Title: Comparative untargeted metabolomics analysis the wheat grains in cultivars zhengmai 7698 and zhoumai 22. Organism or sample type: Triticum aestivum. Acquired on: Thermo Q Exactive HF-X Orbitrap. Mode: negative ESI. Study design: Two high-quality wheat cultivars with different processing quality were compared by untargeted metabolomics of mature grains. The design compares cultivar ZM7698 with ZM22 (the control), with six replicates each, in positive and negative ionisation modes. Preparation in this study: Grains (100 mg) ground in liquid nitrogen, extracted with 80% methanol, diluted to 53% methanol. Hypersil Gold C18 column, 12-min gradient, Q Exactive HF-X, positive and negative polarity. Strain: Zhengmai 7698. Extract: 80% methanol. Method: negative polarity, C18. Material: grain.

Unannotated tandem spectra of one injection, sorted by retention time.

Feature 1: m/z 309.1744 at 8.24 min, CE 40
79.9567:3 96.9590:47 104.9527:56 110.9746:12 112.9857:8 172.9417:4 174.9572:3 178.9500:4 202.9936:3 204.9909:7 209.1202:3 215.9116:22 215.9371:5 221.0056:3 224.9982:3 240.9358:8 240.9928:8 268.9869:6 288.9939:7 291.2010:5 301.0055:4 309.1744:100

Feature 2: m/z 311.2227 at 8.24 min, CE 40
59.0126:11 118.9653:9 146.9603:53 149.0963:62 174.9554:100 183.0115:7 242.9433:8 243.1966:17

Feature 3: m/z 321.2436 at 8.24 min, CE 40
92.9948:48 174.9571:98 215.7760:47 240.9903:83 252.9911:100 253.2182:61 254.9881:91 272.9960:53 280.9569:52 280.9858:87 290.1800:48 300.9567:54 300.9933:69 301.0178:54

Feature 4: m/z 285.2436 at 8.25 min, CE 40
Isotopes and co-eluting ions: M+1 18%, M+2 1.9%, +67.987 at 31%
78.9583:1 120.9611:1 148.9565:4 178.9941:1 216.9470:1 216.9892:2 239.2383:2 244.9877:1 264.9935:2 267.2372:1 268.9453:1 283.2321:1 285.2436:100

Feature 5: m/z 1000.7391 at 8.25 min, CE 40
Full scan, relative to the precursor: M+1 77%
78.9582:21 150.0423:9 230.2222:10 279.2332:100 301.0010:49 710.7380:11 1000.7420:72

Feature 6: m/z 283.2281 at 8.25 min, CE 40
92.9957:4 138.1387:5 146.9623:5 166.9934:6 194.9892:6 202.9942:5 214.9953:9 216.9925:15 217.7924:4 222.9816:5 223.0033:4 235.0009:6 242.9903:10 254.9893:5 262.9948:6 268.0405:6 283.2322:100

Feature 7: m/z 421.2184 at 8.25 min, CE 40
112.9856:14 120.9622:15 148.9565:36 216.9466:15 284.9316:19 285.2431:16 300.9780:7 333.3203:7 353.2342:14 375.2757:4 375.3268:100

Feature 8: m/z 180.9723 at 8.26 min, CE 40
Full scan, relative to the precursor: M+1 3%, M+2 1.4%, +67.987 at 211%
112.9845:100

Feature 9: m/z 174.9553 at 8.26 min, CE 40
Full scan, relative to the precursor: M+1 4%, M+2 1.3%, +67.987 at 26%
118.9651:29 146.9602:100 160.9761:4 174.9554:15

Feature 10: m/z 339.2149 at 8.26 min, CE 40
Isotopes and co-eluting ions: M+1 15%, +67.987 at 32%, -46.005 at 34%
59.0126:27 155.1436:4 183.0132:7 225.2246:6 271.2280:100 278.9889:6 290.9881:4 297.2430:17 298.9958:4 300.9839:10 318.9966:4 339.2155:51

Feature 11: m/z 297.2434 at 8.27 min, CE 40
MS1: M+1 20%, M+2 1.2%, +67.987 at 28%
155.1068:1 157.0864:1 160.9779:1 171.1022:2 251.2407:1 276.9944:1 279.2328:5 295.2332:1 297.2434:100

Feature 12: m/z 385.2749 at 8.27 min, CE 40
112.9845:100 180.9724:16 248.9603:14

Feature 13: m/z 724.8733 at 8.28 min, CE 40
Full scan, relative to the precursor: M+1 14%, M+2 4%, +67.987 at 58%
99.1217:17 111.0371:19 112.9854:40 264.7937:21 300.9652:33 301.0068:100 529.2769:21 552.9930:19 709.3272:42

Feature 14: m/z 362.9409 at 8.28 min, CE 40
114.9877:14 130.9827:48 158.9777:100 226.9658:40 295.2279:57 300.9709:7 301.0119:5 302.9903:6 317.2141:11 322.9962:5 343.0008:8

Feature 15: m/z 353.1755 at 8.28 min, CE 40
96.9589:13 120.9609:15 148.9564:39 179.0354:4 180.0420:26 216.9440:22 264.9913:5 266.9887:6 284.1099:12 284.9339:6 285.2433:100 292.9863:5 300.9616:4 301.0023:20

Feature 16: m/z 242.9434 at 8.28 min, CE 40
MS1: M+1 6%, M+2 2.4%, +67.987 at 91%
59.0126:5 118.9652:16 146.9603:75 174.9554:100

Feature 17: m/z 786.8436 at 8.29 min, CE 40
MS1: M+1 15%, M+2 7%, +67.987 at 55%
56.9086:13 178.0417:15 179.0518:12 299.1634:13 300.9828:100 710.0938:23

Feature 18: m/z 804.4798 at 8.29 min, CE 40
60.0809:23 124.9413:20 217.2423:61 217.2688:100 246.8850:22 255.2362:37 277.2202:38 279.2360:56 281.2531:64 300.9765:45 301.0129:30 542.7169:23

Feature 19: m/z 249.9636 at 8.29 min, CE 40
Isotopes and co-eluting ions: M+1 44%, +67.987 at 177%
112.9845:100 113.9879:100 181.9230:4

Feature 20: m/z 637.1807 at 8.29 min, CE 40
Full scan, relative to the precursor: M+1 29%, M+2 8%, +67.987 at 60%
63.0429:11 112.9854:33 225.8660:13 297.2474:18 300.9991:100 482.6699:14

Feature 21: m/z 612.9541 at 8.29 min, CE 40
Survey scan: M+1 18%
52.9107:15 58.8960:15 66.0515:14 158.1899:15 300.9667:40 301.0080:100 508.4741:18

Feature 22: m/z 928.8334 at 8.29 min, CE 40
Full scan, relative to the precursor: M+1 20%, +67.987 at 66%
116.9407:25 214.9178:26 300.9426:37 301.0015:100 641.6874:28 710.4194:28 824.8245:25

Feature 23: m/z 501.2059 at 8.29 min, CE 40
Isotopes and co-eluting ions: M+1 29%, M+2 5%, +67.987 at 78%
112.9845:100 180.9742:9 297.2437:95 301.0066:12 365.2306:87

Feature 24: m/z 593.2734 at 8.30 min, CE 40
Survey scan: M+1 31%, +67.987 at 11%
64.9169:5 78.9578:29 94.9888:5 96.9693:7 152.9951:73 168.9572:5 223.0054:6 241.0149:15 277.2169:32 300.9764:28 301.0177:7 315.0532:7 387.0941:5 593.2737:100

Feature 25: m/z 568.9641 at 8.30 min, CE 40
112.9845:100 168.9911:8 180.9751:12 216.1558:6 216.1761:17 216.1995:9 218.9875:8 248.9654:11 268.9856:7 297.2437:45 300.9736:9 301.0140:5 318.9841:9 365.2310:44 368.9798:4 433.2199:6

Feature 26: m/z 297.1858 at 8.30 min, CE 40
251.2380:62 279.2330:100 295.2287:39

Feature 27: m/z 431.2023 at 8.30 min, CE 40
57.9044:8 110.9746:46 112.9857:34 114.9888:23 130.9822:39 152.9957:16 158.9777:100 226.9655:49 282.9962:21 294.9561:9 295.2314:25 300.9674:20 301.0099:29 363.2227:27 390.9941:12 410.9961:13

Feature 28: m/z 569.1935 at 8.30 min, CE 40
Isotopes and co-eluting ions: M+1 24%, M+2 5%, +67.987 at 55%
112.9845:100 168.9910:6 180.9727:17 218.9876:4 248.9639:7 268.9869:6 297.2437:47 300.9728:8 318.9827:5 365.2307:49 433.2231:6

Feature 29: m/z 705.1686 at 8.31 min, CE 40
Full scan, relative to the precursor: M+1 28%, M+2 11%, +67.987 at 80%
112.9854:26 241.8565:16 248.9670:20 285.9671:17 300.9769:100 301.0185:28 541.4304:17

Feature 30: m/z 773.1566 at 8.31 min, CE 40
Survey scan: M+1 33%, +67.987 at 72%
112.9860:11 215.2247:100 300.9958:29 370.2892:9 440.3365:8 443.0554:9 509.2383:8 726.6078:9

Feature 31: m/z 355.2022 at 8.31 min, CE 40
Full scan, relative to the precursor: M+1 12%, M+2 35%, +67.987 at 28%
58.0870:2 89.0238:3 190.9912:3 205.1599:4 210.9985:4 218.9510:3 218.9828:5 266.9875:3 274.9932:3 297.2436:42 300.9788:11 314.9881:7 334.9958:4 355.2029:100

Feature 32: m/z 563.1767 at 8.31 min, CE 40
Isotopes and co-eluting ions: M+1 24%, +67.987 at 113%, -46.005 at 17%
86.9854:12 112.9847:94 146.9604:47 149.1633:10 154.9746:22 159.0845:11 174.9553:81 200.8145:10 222.9640:39 242.9455:18 290.9487:62 300.9693:35 301.0127:42 358.9420:17 381.1971:100 427.2079:33 449.1930:33 495.1918:13

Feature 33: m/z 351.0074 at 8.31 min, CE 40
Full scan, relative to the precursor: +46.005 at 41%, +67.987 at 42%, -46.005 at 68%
75.9880:22 96.9597:62 154.8882:20 215.2393:32 215.2755:100 216.9901:23 247.0019:21 283.0036:25 283.2305:45 290.9905:38 296.9107:21 300.9989:40 310.9957:28 330.9953:23 337.2263:46

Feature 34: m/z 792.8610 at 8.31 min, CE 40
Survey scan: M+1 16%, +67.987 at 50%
56.7159:9 58.5149:9 62.4203:20 120.5676:11 147.0671:10 178.7488:11 214.3200:63 214.3461:100 220.4532:11 225.6120:12 300.9841:39

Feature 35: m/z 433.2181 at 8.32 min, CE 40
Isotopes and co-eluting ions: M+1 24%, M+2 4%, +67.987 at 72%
112.9845:81 297.2435:100 300.9823:5 365.2307:91

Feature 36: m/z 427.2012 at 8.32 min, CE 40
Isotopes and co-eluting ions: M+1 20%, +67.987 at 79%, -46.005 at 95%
112.9845:18 154.9746:6 214.8934:19 222.9605:12 290.9520:5 300.9864:6 351.1855:10 353.2046:4 381.1962:100 425.1935:5

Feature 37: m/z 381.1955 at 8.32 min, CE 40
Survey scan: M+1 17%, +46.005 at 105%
139.8933:1 146.9613:2 160.9773:2 174.9574:3 176.9614:2 295.2300:2 297.2474:2 300.9998:6 313.2433:1 321.0017:1 327.1320:2 329.1485:4 331.1640:3 333.1803:3 340.9871:2 347.1572:2 349.1697:5 351.1855:16 353.2062:4 360.9958:2 379.1779:5 381.1955:100

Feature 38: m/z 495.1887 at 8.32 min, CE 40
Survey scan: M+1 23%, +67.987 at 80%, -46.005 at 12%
86.9858:5 112.9859:27 146.9599:19 154.9745:9 174.9557:35 222.9644:11 290.9489:24 300.9613:7 301.0022:24 349.1739:5 351.1899:6 381.1963:100 425.1922:5 427.2000:17 495.1822:4

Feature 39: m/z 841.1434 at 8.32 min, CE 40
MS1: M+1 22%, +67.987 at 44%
300.9955:100 489.4758:15 605.0726:13 710.3735:26

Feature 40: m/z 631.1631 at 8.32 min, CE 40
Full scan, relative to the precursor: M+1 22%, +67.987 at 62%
82.0339:36 146.9619:40 174.9582:100 235.9589:36 259.7968:39 292.2144:36 300.9710:61 381.2036:52 449.1938:36 524.6737:32 528.6077:32

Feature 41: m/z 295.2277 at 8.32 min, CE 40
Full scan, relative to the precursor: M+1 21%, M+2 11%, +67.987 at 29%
59.0129:1 86.9934:1 102.9882:1 111.0811:1 113.0971:1 114.9886:1 130.9824:5 158.9775:9 183.1403:1 195.1383:10 226.9684:2 226.9914:1 251.2409:1 254.9878:1 274.9960:1 277.2168:11 295.2274:100

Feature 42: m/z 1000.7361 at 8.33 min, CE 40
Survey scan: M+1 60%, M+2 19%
78.9583:13 117.9936:7 155.0805:8 216.1223:8 216.1528:16 216.1733:31 216.1942:19 216.2198:8 242.1586:7 279.2327:100 300.9528:13 301.0001:51 343.0721:7 686.4668:8 709.9101:9 710.6044:12 710.7889:8 1000.7397:59

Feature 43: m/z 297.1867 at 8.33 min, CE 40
216.1726:60 251.2388:29 279.2343:38 295.2279:27 297.1911:100

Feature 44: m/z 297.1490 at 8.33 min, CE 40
251.2413:76 279.2333:100 295.2314:72

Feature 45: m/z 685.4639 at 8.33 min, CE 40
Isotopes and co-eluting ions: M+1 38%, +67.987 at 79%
89.1204:16 297.2475:71 300.9897:100 307.0558:17 365.2346:27 584.0623:18 618.6606:19

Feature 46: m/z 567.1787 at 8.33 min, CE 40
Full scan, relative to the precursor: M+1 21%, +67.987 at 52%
54.9124:12 110.9757:37 112.9844:100 130.9832:28 158.9782:69 159.1369:16 164.9002:13 205.0806:14 226.9677:35 295.2302:16 300.9671:31 301.0080:68 425.9003:14 466.3878:14

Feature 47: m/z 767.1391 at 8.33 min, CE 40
99.8537:16 153.0680:18 245.3088:18 255.2355:42 277.2218:30 279.2324:100 300.9716:34 301.0107:34

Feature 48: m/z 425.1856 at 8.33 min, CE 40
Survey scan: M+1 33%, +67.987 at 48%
91.0671:8 104.9539:11 112.9853:12 146.9617:10 152.8301:8 174.9569:14 224.2752:7 229.8405:7 288.9406:14 300.9823:15 336.9880:8 363.3649:12 379.1846:17 384.9966:7 425.1857:100

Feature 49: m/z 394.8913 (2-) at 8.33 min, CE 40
62.4182:27 67.0756:12 86.1048:12 89.6677:12 102.9486:50 146.9378:92 146.9603:11 156.2505:13 190.9284:81 214.4146:79 214.4411:100 249.0820:11 258.9204:20 265.1505:14 300.9811:47 301.0195:22 355.0021:13 375.0019:12

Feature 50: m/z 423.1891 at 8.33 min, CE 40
101.9501:16 102.9567:57 112.9860:18 170.9377:16 218.9845:51 300.9948:100 355.2072:60

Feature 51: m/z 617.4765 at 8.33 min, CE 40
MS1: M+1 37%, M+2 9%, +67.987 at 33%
129.0788:4 216.0288:42 278.0523:4 297.2436:100 300.9673:4 301.0019:9 617.4759:41

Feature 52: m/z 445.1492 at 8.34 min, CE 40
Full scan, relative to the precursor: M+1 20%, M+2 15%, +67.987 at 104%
96.9590:24 104.9526:18 110.9751:6 112.9850:7 177.0938:10 215.2515:42 240.9341:15 284.1333:4 300.9719:7 301.0114:7 309.1741:100 309.2874:6 377.1680:11

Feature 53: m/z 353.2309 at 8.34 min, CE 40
96.9598:13 120.9622:9 148.9564:34 163.1139:13 177.0923:7 180.0450:4 216.2069:15 216.2339:16 216.9437:18 264.9934:7 284.9343:5 285.2097:7 285.2434:100 292.9868:8 301.0047:7 312.9930:4 339.2304:4

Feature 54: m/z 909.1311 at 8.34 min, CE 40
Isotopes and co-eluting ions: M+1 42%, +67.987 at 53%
69.9090:12 215.9548:100 215.9778:31 301.0017:45 425.2668:14 487.0859:12 584.5275:13

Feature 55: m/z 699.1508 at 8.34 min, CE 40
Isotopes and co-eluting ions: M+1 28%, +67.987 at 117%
56.9281:32 84.8785:29 95.0042:33 166.1375:31 300.9277:32 300.9885:100 339.1685:31 391.3394:36

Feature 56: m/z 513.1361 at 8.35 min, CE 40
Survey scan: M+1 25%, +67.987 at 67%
96.9587:22 104.9527:20 110.9756:5 112.9848:8 213.7477:28 213.7784:6 216.1616:14 216.1831:19 216.2036:7 216.2363:5 216.2662:4 240.9340:12 277.2164:28 301.0020:15 308.9184:7 309.1747:100 365.4174:4 377.1655:17 422.7670:5

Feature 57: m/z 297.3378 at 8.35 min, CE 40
251.2384:68 279.2334:100 295.2274:59

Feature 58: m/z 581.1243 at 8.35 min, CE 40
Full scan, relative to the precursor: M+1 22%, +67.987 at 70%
77.9342:5 96.9597:22 104.9466:6 104.9525:25 112.9855:16 213.7577:27 225.7561:6 233.7409:5 240.9318:14 300.9996:26 308.9178:10 309.1744:100 377.1610:36 396.2373:6 401.0124:5 426.0953:6 430.9636:7 497.1913:5

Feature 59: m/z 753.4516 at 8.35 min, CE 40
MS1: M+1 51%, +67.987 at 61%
65.9610:29 233.2337:27 301.0011:100 698.1408:33

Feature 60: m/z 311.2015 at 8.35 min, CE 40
96.9588:6 98.9549:20 118.9651:8 146.9602:51 149.0963:10 174.9554:100 183.0115:30 242.9431:9

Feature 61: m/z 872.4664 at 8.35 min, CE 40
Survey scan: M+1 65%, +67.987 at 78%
163.8721:11 214.9495:48 214.9752:100 266.7189:12 300.9826:38 305.2840:10 345.1672:11

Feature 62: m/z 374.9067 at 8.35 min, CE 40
81.0334:32 102.9556:59 112.9855:14 122.0376:18 238.9344:12 300.9776:28 331.3380:22 333.3167:100

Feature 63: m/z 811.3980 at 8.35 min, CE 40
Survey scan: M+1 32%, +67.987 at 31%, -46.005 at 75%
106.9353:14 300.9965:100 461.9624:13 495.1706:12 709.3389:37
